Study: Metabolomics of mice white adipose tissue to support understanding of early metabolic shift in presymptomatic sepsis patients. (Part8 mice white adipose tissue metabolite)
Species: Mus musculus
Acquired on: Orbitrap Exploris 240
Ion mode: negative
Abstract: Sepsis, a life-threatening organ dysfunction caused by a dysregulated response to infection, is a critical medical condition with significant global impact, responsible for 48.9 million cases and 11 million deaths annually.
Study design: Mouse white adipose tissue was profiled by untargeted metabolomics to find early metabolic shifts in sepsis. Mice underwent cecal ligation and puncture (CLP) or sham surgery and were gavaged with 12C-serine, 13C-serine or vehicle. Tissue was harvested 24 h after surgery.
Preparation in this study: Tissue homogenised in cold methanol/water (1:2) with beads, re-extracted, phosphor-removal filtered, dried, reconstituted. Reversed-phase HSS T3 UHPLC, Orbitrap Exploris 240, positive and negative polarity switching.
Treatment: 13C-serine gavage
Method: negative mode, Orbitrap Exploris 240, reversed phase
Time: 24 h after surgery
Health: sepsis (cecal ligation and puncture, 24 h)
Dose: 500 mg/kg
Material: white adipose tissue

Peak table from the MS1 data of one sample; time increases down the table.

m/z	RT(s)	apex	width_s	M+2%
564.331	625	6.2e4	3	-
191.932	625	5.9e4	25	-
219.951	626	9.1e4	4	-
489.825	627	4.6e4	231	-
158.893	627	5.3e4	70	-
425.258	629	3.2e5	5	-
219.951	629	1.1e5	3	-
102.934	629	7.1e4	6	-
233.890	631	4.4e4	29	-
390.873	635	6.3e4	14	-
469.284	637	1.8e5	5	-
133.907	637	1.8e5	155	-
241.914	637	6.0e4	4	-
165.844	637	5.4e4	25	-
171.947	637	4.6e4	24	-
202.929	637	4.4e4	20	-
209.919	637	4.7e4	6	-
219.951	638	9.2e4	12	-
178.904	638	4.5e4	15	-
544.819	638	4.3e4	38	-
436.132	639	7.1e4	9	-
573.789	639	5.5e4	9	-
426.103	639	4.9e4	9	-
102.934	641	7.3e4	9	-
256.867	641	4.4e4	97	-
513.311	643	1.5e5	4	-
102.934	644	7.0e4	7	-
175.962	644	6.0e4	22	-
155.897	644	5.1e4	153	-
264.889	644	4.5e4	40	-
124.891	644	4.4e4	24	-
393.894	645	5.1e4	109	-
219.951	646	1.1e5	11	-
321.211	648	7.7e4	5	-
164.895	649	5.3e4	23	-
288.936	649	4.5e4	21	-
598.854	650	6.3e4	9	-
452.923	650	4.6e4	70	-
557.337	651	7.2e4	5	-
410.812	651	5.0e4	79	-
210.867	652	6.1e4	34	-
294.880	654	4.6e4	160	-
219.951	655	8.2e4	4	-
104.929	655	4.9e4	84	-
223.901	656	1.3e5	36	-
127.942	656	5.5e4	62	-
102.933	658	8.0e4	10	-
175.961	658	5.5e4	14	-
601.363	658	4.5e4	4	-
219.951	658	1.2e5	9	-
673.742	660	4.5e4	27	-
83.931	661	6.5e4	4	-
172.894	662	5.1e4	165	-
263.866	663	5.7e4	49	-
462.878	665	8.3e4	83	-
464.803	665	5.1e4	86	-
634.334	665	4.9e4	5	-
384.874	667	4.3e4	63	-
219.951	669	1.1e5	13	-
102.933	669	6.6e4	5	-
738.767	669	5.3e4	32	-
147.947	671	6.1e4	19	-
102.934	673	7.9e4	4	-
414.851	675	5.0e4	22	-
238.858	675	4.3e4	17	-
212.911	677	9.8e4	23	-
241.914	677	6.0e4	14	-
132.923	677	4.7e4	26	-
223.901	677	1.3e5	10	-
747.692	678	5.2e4	239	-
102.934	679	7.6e4	7	-
159.887	679	4.6e4	77	-
219.951	680	9.4e4	10	-
164.895	681	5.2e4	30	-
212.921	683	6.0e4	26	-
112.988	684	4.4e4	7	-
266.896	684	4.4e4	49	-
233.890	686	4.9e4	97	-
124.891	686	4.5e4	27	-
754.740	687	5.3e4	75	-
192.890	687	4.5e4	85	-
231.871	687	4.7e4	179	-
199.887	687	4.4e4	53	-
544.819	688	4.3e4	30	-
223.901	689	1.3e5	11	-
174.926	689	5.2e4	47	-
216.870	689	4.4e4	67	-
530.793	689	4.3e4	7	-
147.947	691	4.8e4	26	-
309.857	691	4.7e4	38	-
186.934	691	4.3e4	64	-
468.817	691	4.3e4	17	-
327.831	692	5.3e4	73	-
576.863	692	4.6e4	180	-
223.901	693	1.2e5	27	-
219.951	696	1.1e5	26	-
566.346	696	7.4e4	5	-
624.755	698	4.8e4	83	-
191.932	700	5.5e4	66	-
308.864	700	5.2e4	35	-
257.920	702	5.0e4	88	-
680.058	705	1.2e5	6	-
670.029	706	7.4e4	5	69
342.854	706	5.0e4	11	-
681.059	707	7.7e4	6	-
496.790	707	4.7e4	205	-
365.884	707	4.7e4	21	-
112.988	708	4.6e4	7	-
102.934	708	8.5e4	26	-
324.835	708	5.2e4	31	-
678.797	708	4.3e4	11	-
285.853	710	4.3e4	47	-
657.749	712	4.6e4	131	-
89.941	712	4.5e4	14	-
304.915	713	5.1e4	9	-
372.901	713	4.6e4	13	-
102.934	714	8.1e4	7	-
250.884	714	4.3e4	49	-
212.921	716	6.2e4	34	-
175.962	716	5.3e4	9	-
127.942	716	5.1e4	22	-
158.939	716	4.9e4	62	-
410.812	716	4.8e4	72	-
259.872	716	4.4e4	5	-
123.902	717	2.5e5	73	-
219.951	717	1.4e5	14	-
102.934	717	7.2e4	5	-
451.808	717	5.1e4	29	-
407.879	718	5.2e4	9	-
358.841	718	5.1e4	305	-
251.938	719	4.6e4	49	-
346.864	719	4.6e4	137	-
327.831	720	4.3e4	14	-
224.909	721	4.4e4	49	-
102.934	721	8.1e4	4	-
356.129	724	4.8e4	4	-
159.887	724	4.4e4	32	-
172.894	726	4.6e4	66	-
390.872	726	4.3e4	15	-
274.960	727	4.6e4	201	-
102.934	728	7.1e4	6	-
544.818	728	4.3e4	16	-
223.901	729	1.3e5	43	-
606.039	732	7.6e4	5	-
305.870	734	4.6e4	33	-
219.951	735	1.2e5	16	-
102.934	738	8.3e4	9	-
175.962	738	4.6e4	14	-
102.933	740	6.3e4	3	-
219.951	741	1.3e5	23	-
263.866	741	4.7e4	211	-
454.135	745	5.3e4	6	-
462.878	746	7.9e4	64	-
464.164	746	8.0e4	9	-
241.914	746	6.4e4	12	-
158.893	746	5.1e4	121	-
201.867	746	4.7e4	16	-
142.929	746	4.5e4	5	-
228.897	746	4.4e4	14	-
673.742	747	4.6e4	60	-
308.864	747	4.3e4	15	-
212.921	748	5.7e4	14	-
124.891	748	4.7e4	12	-
132.923	748	4.3e4	107	-
102.934	749	8.2e4	5	-
191.932	749	4.3e4	30	-
390.873	751	5.2e4	93	-
171.947	751	4.5e4	9	-
223.951	751	4.3e4	54	-
102.934	752	8.1e4	3	-
754.740	754	4.9e4	12	-
327.831	756	4.8e4	131	-
102.934	758	6.9e4	6	-
304.915	758	4.5e4	5	-
474.781	759	4.4e4	12	-
223.901	762	1.3e5	5	-
102.934	762	6.0e4	5	-
318.798	762	4.4e4	53	-
159.887	763	4.4e4	41	-
219.951	764	9.8e4	6	-
191.932	765	5.2e4	56	-
223.901	767	1.1e5	6	-
519.778	767	4.3e4	25	-
498.785	768	5.2e4	95	-
320.834	768	4.5e4	9	-
102.934	769	8.5e4	7	-
212.921	772	5.3e4	79	-
102.934	773	7.4e4	3	-
203.074	773	4.4e4	20	-
219.951	773	1.3e5	18	-
175.961	773	4.9e4	15	-
89.941	773	4.4e4	45	-
223.901	775	1.2e5	9	-
357.922	775	4.3e4	31	-
102.934	777	7.1e4	5	-
660.824	777	4.6e4	24	-
102.933	780	7.2e4	5	-
464.164	781	2.8e5	7	-
147.947	781	5.6e4	31	-
174.926	781	4.7e4	32	-
474.193	781	1.3e5	7	-
477.141	781	1.0e5	6	44
536.166	781	7.0e4	7	-
503.156	781	6.5e4	5	-
487.170	781	6.5e4	5	-
756.024	781	5.4e4	4	-
429.267	781	4.6e4	6	-
538.801	781	4.3e4	13	-
456.132	782	1.9e5	6	21
766.054	782	9.3e4	6	-
526.137	782	5.2e4	5	-
172.894	782	4.9e4	98	-
598.854	782	4.4e4	66	-
466.160	783	7.8e4	7	-
455.138	783	7.7e4	6	-
426.829	786	4.3e4	59	-
223.901	787	1.5e5	11	-
102.934	787	9.0e4	7	-
175.962	787	5.5e4	8	-
450.843	788	4.6e4	11	-
175.961	790	4.5e4	5	-
223.901	791	1.5e5	5	-
219.951	792	1.2e5	15	-
218.952	792	4.3e4	11	-
462.878	794	7.3e4	6	-
102.934	796	8.2e4	22	-
519.778	796	4.7e4	26	-
241.914	796	6.1e4	7	-
557.871	798	4.7e4	9	-
523.774	800	6.7e4	47	-
123.902	800	2.7e5	141	-
223.902	800	1.3e5	16	-
127.942	801	5.0e4	74	-
219.951	802	1.2e5	13	-
462.878	803	8.0e4	6	-
165.844	806	5.1e4	48	-
654.806	807	5.4e4	90	-
251.938	807	4.7e4	55	-
162.934	807	4.5e4	39	-
349.867	808	6.2e4	31	-
223.901	811	1.1e5	9	-
518.831	811	4.5e4	100	-
754.740	812	5.9e4	30	-
124.891	812	4.3e4	58	-
489.826	812	5.3e4	66	-
309.857	812	4.4e4	29	-
219.950	813	1.0e5	12	-
793.691	816	4.6e4	64	-
672.780	817	4.4e4	43	-
219.951	819	1.1e5	10	-
186.888	820	4.9e4	278	-
102.933	821	7.1e4	8	-
241.914	821	7.1e4	13	-
312.836	821	6.8e4	9	-
127.942	821	4.8e4	67	-
250.884	821	4.5e4	41	-
193.839	822	4.6e4	20	-
223.901	823	1.2e5	8	-
610.810	823	5.0e4	31	-
175.962	825	6.6e4	16	-
285.853	827	4.7e4	9	-
450.842	827	4.3e4	24	-
219.950	828	1.1e5	11	-
223.951	831	4.6e4	90	-
102.934	833	8.3e4	6	-
204.018	835	4.5e4	37	-
201.866	837	4.5e4	30	-
236.920	837	4.3e4	30	-
219.951	837	1.3e5	13	-
102.934	838	7.6e4	4	-
390.873	839	4.4e4	22	-
175.962	841	6.2e4	15	-
624.755	844	5.1e4	51	-
488.778	844	4.3e4	3	-
102.933	845	7.5e4	7	-
312.836	846	5.7e4	5	-
426.829	846	4.3e4	26	-
219.951	847	1.2e5	11	-
672.780	848	4.5e4	16	-
463.890	848	4.3e4	6	-
451.808	849	4.6e4	16	-
102.934	854	7.4e4	11	-
209.919	855	4.4e4	7	-
302.874	855	4.3e4	30	-
219.951	856	1.2e5	9	-
200.859	856	1.2e5	3	-
83.931	856	6.4e4	37	-
390.873	857	6.1e4	34	-
515.823	857	5.3e4	55	-
228.897	857	4.3e4	9	-
468.816	858	4.4e4	16	-
102.933	860	8.4e4	7	-
216.871	861	4.3e4	5	-
318.798	862	4.3e4	19	-
462.878	864	6.6e4	6	-
297.925	864	5.0e4	39	-
219.951	864	1.2e5	6	-
503.156	864	8.5e4	16	-
102.933	864	8.2e4	5	-
466.161	864	7.6e4	13	-
445.239	864	7.6e4	14	-
450.184	865	1.3e5	13	36
497.156	865	4.4e4	14	-
487.170	865	7.6e4	11	-
501.155	865	6.9e4	11	-
425.170	866	2.1e5	11	-
460.213	866	1.6e5	11	-
383.190	866	1.6e5	11	-
454.135	866	1.5e5	13	56
402.163	866	1.1e5	11	37
444.106	866	7.3e4	14	-
440.156	866	7.1e4	11	-
446.103	866	6.6e4	12	-
158.939	866	5.6e4	24	-
410.198	866	5.6e4	5	-
166.994	866	4.5e4	78	-
464.164	867	2.2e5	12	-
473.191	867	6.9e4	14	-
575.126	867	6.4e4	11	-
712.459	867	6.2e4	10	-
500.156	867	4.9e4	17	-
502.157	867	4.7e4	10	-
565.097	867	4.5e4	11	-
463.890	867	4.4e4	11	-
171.947	867	4.4e4	18	-
470.198	868	9.6e4	12	-
304.915	868	5.9e4	24	-
633.167	869	6.9e4	11	-
748.724	869	4.4e4	7	-
121.923	869	4.4e4	5	-
235.827	871	4.6e4	9	-
102.934	871	9.0e4	8	-
598.854	873	4.9e4	47	-
168.836	874	4.6e4	20	-
201.867	877	4.5e4	9	-
219.951	877	1.2e5	16	-
102.934	877	8.3e4	11	-
462.878	879	6.3e4	11	-
541.824	879	4.6e4	11	-
478.777	880	5.5e4	156	-
154.974	880	4.4e4	20	-
308.864	881	4.5e4	22	-
518.831	883	4.4e4	37	-
171.947	887	4.6e4	11	-
102.933	891	7.4e4	7	-
